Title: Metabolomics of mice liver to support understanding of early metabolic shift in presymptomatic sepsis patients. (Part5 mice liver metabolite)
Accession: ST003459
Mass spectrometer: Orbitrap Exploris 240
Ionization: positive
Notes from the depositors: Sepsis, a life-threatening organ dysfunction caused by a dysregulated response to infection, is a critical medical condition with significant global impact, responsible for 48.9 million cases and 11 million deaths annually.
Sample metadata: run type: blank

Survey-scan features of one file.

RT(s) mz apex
734 600.698 6.7e4
734 361.222 6.6e4
734 313.177 6.0e4
734 318.264 5.5e4
735 614.484 2.7e5
735 114.066 7.4e4
735 355.287 6.9e4
735 119.086 6.2e4
735 241.143 5.3e4
735 181.987 7.4e4
735 213.185 7.0e4
735 125.032 6.4e4
735 495.345 5.6e4
736 297.279 1.8e5
736 337.271 9.6e4
736 177.956 7.1e4
736 89.964 6.6e4
736 282.204 5.5e4
737 570.458 3.1e5
737 415.211 7.9e4
737 543.842 7.4e4
737 431.777 7.1e4
737 206.988 6.4e4
737 192.008 5.9e4
737 687.508 5.2e4
737 87.077 2.4e5
737 287.258 6.5e4
737 555.430 5.5e4
738 684.203 6.9e4
738 587.868 6.2e4
738 230.890 6.0e4
739 480.374 1.2e5
739 309.240 9.7e4
739 331.889 7.0e4
739 103.050 6.9e4
739 744.456 6.6e4
739 127.075 6.4e4
739 288.290 5.5e4
739 642.479 2.2e5
739 761.587 1.3e5
739 129.052 1.2e5
739 337.932 8.0e4
739 113.096 6.9e4
739 306.300 6.7e4
740 526.431 2.9e5
740 422.347 9.2e4
740 359.243 7.6e4
740 257.247 7.4e4
741 564.359 8.4e4
741 551.345 6.9e4
741 315.134 6.9e4
741 106.086 6.3e4
741 632.277 8.4e4
741 402.358 5.0e4
742 193.970 7.4e4
742 67.054 6.3e4
742 97.101 6.1e4
742 130.123 5.1e4
743 482.405 3.0e5
743 512.415 8.6e4
743 639.397 7.1e4
743 336.311 6.0e4
743 332.290 5.8e4
743 598.452 2.5e5
743 306.300 9.7e4
743 503.887 9.5e4
743 469.295 7.7e4
743 631.392 7.6e4
743 472.780 7.5e4
743 573.358 7.4e4
743 150.112 6.8e4
743 244.227 6.7e4
743 172.170 6.4e4
744 479.371 3.5e5
744 385.379 2.3e5
744 244.191 9.2e4
744 257.267 6.5e4
744 653.407 6.4e4
744 448.350 6.4e4
744 123.055 6.2e4
744 193.159 6.2e4
745 438.379 2.6e5
745 193.122 8.4e4
745 187.133 8.3e4
745 163.075 7.2e4
745 93.070 7.1e4
745 237.221 6.8e4
745 495.345 6.2e4
745 289.274 2.9e5
745 439.379 2.3e5
745 245.051 6.4e4
745 206.988 5.4e4
745 672.410 5.2e4
745 311.257 4.9e4
746 394.353 2.2e5
746 377.326 1.1e5
746 691.350 7.6e4
746 387.311 7.3e4
746 587.868 6.2e4
747 554.428 2.5e5
